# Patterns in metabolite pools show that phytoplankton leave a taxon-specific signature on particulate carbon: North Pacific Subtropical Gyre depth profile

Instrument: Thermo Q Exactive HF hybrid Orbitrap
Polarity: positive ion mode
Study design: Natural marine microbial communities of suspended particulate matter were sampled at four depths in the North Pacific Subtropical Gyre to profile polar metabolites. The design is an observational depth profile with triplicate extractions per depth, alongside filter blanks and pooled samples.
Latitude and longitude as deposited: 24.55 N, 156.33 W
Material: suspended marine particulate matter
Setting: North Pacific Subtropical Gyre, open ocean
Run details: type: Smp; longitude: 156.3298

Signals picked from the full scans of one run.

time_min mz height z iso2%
0.02 158.027 1.8e7 1 4
0.04 101.097 3.7e6 - -
0.04 91.055 8.2e5 - -
0.07 124.087 2.2e7 - -
0.07 123.079 2.0e7 - -
0.07 179.093 7.0e6 1 -
0.07 161.082 2.4e6 - -
0.07 99.056 2.0e6 - -
0.09 115.964 9.4e5 - -
0.09 95.050 7.3e6 1 -
0.09 118.065 6.1e6 1 -
0.09 113.964 5.2e6 - -
0.09 212.074 2.4e6 1 -
0.09 111.092 2.0e6 - -
0.09 140.082 1.4e6 - -
0.09 210.059 1.1e6 1 4
0.09 131.974 9.6e5 - -
0.11 113.071 9.2e5 - -
0.12 126.103 1.9e6 - -
0.17 102.092 1.7e6 - -
0.17 136.022 8.1e5 1 -
0.21 100.076 1.8e6 - -
0.22 131.082 3.5e6 1 -
0.22 147.077 8.6e5 - -
0.27 117.066 8.5e5 - -
0.27 126.103 2.0e6 - -
0.27 128.118 8.8e5 - -
0.30 154.990 3.5e6 1 1
0.31 101.071 3.1e6 - -
0.33 228.069 2.9e6 1 4
0.33 167.013 2.1e6 1 -
0.33 171.149 1.7e6 1 -
0.33 98.072 1.3e6 - -
0.33 103.087 1.2e6 - -
0.33 119.082 1.0e6 - -
0.33 116.071 8.0e5 - -
0.34 129.066 1.0e6 - -
0.35 126.103 2.1e6 1 -
0.45 182.985 2.3e6 - -
0.46 163.133 5.8e6 - -
0.46 114.092 1.6e6 - -
0.50 102.034 2.7e6 - -
0.50 97.992 9.7e5 - -
0.51 139.018 9.3e5 - -
0.58 180.574 1.7e6 - -
0.58 267.994 1.2e6 2 -
0.59 265.016 1.3e7 1 26
0.59 154.514 8.6e6 - -
0.59 211.004 8.2e6 2 -
0.59 242.000 5.6e6 1 26
0.59 259.464 3.7e6 - -
0.59 212.003 3.4e6 2 -
0.59 163.519 3.1e6 - -
0.59 199.496 2.6e6 2 -
0.59 259.965 2.5e6 - -
0.59 190.491 1.5e6 - -
0.59 327.963 1.5e6 2 -
0.59 328.961 1.3e6 2 -
0.59 352.453 1.2e6 2 -
0.59 223.989 1.1e6 - -
0.59 200.495 1.1e6 - -
0.59 388.432 9.4e5 - -
0.59 387.931 9.1e5 - -
0.59 388.930 8.7e5 - -
0.59 279.978 8.4e5 - -
0.59 260.463 2.3e6 2 -
0.59 351.454 1.5e6 2 -
0.59 273.462 1.3e6 - -
0.59 311.617 1.1e6 3 -
0.59 311.285 9.7e5 - -
0.59 310.951 8.7e5 - -
0.59 274.460 8.0e5 - -
0.60 151.035 3.5e8 1 15
0.60 152.036 4.3e7 1 5
0.60 168.565 4.9e6 2 -
0.60 316.978 3.2e6 1 29
0.60 218.993 2.2e6 2 -
0.60 172.024 1.6e6 2 -
0.60 103.051 1.5e6 - -
0.60 305.959 1.3e6 2 -
0.60 138.028 1.2e6 - -
0.60 267.453 1.2e6 - -
0.60 315.976 1.2e6 2 -
0.60 299.475 1.0e6 - -
0.60 281.451 9.5e5 - -
0.60 165.508 9.4e5 - -
0.60 303.469 9.2e5 - -
0.60 184.531 9.2e5 - -
0.60 291.961 8.4e5 2 -
0.60 359.443 8.4e5 - -
0.60 219.991 8.1e5 - -
0.60 123.041 5.2e8 1 15
0.60 94.046 2.2e8 1 -
0.60 164.067 1.0e8 1 14
0.60 154.014 8.4e7 2 -
0.60 102.034 8.3e7 - -
0.60 141.051 7.4e7 1 15
0.60 124.041 6.9e7 1 4
0.60 174.527 5.6e7 2 -
0.60 95.044 4.1e7 - -
0.60 100.025 3.9e7 1 19
0.60 162.002 3.7e7 - -
0.60 180.073 3.2e7 2 -
0.60 94.546 3.0e7 - -
0.60 110.009 2.8e7 1 11
0.60 155.012 2.7e7 - -
0.60 97.992 2.6e7 1 -
0.60 139.018 2.3e7 1 -
0.60 163.019 2.3e7 1 2
0.60 94.547 2.0e7 - -
0.60 182.516 1.8e7 - -
0.60 202.997 1.8e7 1 14
0.60 152.039 1.7e7 1 14
0.60 175.526 1.5e7 - -
0.60 165.068 1.3e7 1 7
0.60 236.985 9.8e6 2 -
0.60 142.052 9.0e6 1 6
0.60 150.495 8.2e6 2 -
0.60 262.050 7.9e6 1 14
0.60 122.548 7.8e6 - -
0.60 102.536 7.4e6 - -
0.60 244.974 6.8e6 - -
0.60 171.008 6.7e6 - -
0.60 163.001 5.5e6 - -
0.60 101.026 4.9e6 - -
0.60 234.495 4.5e6 2 -
0.60 188.062 4.4e6 2 -
0.60 133.500 4.4e6 - -
0.60 242.484 4.2e6 2 -
0.60 181.072 3.8e6 2 -
0.60 237.984 3.6e6 2 -
0.60 222.987 3.6e6 2 -
0.60 111.010 3.5e6 - -
0.60 304.942 3.4e6 2 -
0.60 270.972 3.4e6 1 28
0.60 288.983 3.3e6 1 28
0.60 95.546 3.2e6 - -
0.60 111.040 3.2e6 - -
0.60 162.503 2.8e6 - -
0.60 296.953 2.7e6 - -
0.60 143.505 2.5e6 - -
0.60 183.514 2.4e6 - -
0.60 155.513 2.3e6 - -
0.60 294.464 2.2e6 - -
0.60 159.560 2.2e6 - -
0.60 143.006 2.2e6 - -
0.60 126.006 2.0e6 - -
0.60 114.559 2.0e6 - -
0.60 297.454 2.0e6 - -
0.60 230.976 1.9e6 - -
0.60 286.950 1.9e6 - -
0.60 317.467 1.9e6 - -
0.60 325.455 1.9e6 2 -
0.60 223.986 1.9e6 2 -
0.60 331.938 1.8e6 3 -
0.60 297.952 1.8e6 2 -
0.60 257.498 1.7e6 - -
0.60 294.964 1.7e6 - -
0.60 183.016 1.6e6 - -
0.60 235.494 1.6e6 - -
0.60 134.001 1.5e6 - -
0.60 338.930 1.4e6 2 -
0.60 176.026 1.4e6 - -
0.60 317.967 1.4e6 - -
0.60 197.007 1.4e6 - -
0.60 221.971 1.4e6 2 -
0.60 295.462 1.4e6 2 -
0.60 318.465 1.4e6 2 -
0.60 225.477 1.3e6 2 -
0.60 114.498 1.3e6 - -
0.60 162.504 1.3e6 - -
0.60 101.053 1.3e6 - -
0.60 167.549 1.3e6 - -
0.60 314.977 1.2e6 - -
0.60 198.479 1.2e6 - -
0.60 134.499 1.2e6 - -
0.60 305.941 1.2e6 2 -
0.60 278.961 1.2e6 - -
0.60 176.524 1.2e6 - -
0.60 303.451 1.1e6 - -
0.60 315.478 1.1e6 - -
0.60 105.493 1.0e6 - -
0.60 492.363 9.9e5 2 -
0.60 299.443 9.9e5 2 -
0.60 151.493 9.7e5 - -
0.60 311.999 9.6e5 - -
0.60 216.472 9.5e5 - -
0.60 257.999 9.4e5 - -
0.60 377.435 8.8e5 - -
0.60 258.497 8.8e5 - -
0.60 304.468 8.6e5 - -
0.60 238.982 8.5e5 - -
0.60 378.934 8.3e5 - -
0.60 377.936 8.2e5 - -
0.60 222.970 7.9e5 - -
0.60 306.957 7.8e5 - -
0.61 125.987 1.3e7 1 -
0.61 142.506 1.0e7 - -
0.61 118.035 9.9e6 1 14
0.61 90.527 9.4e6 - -
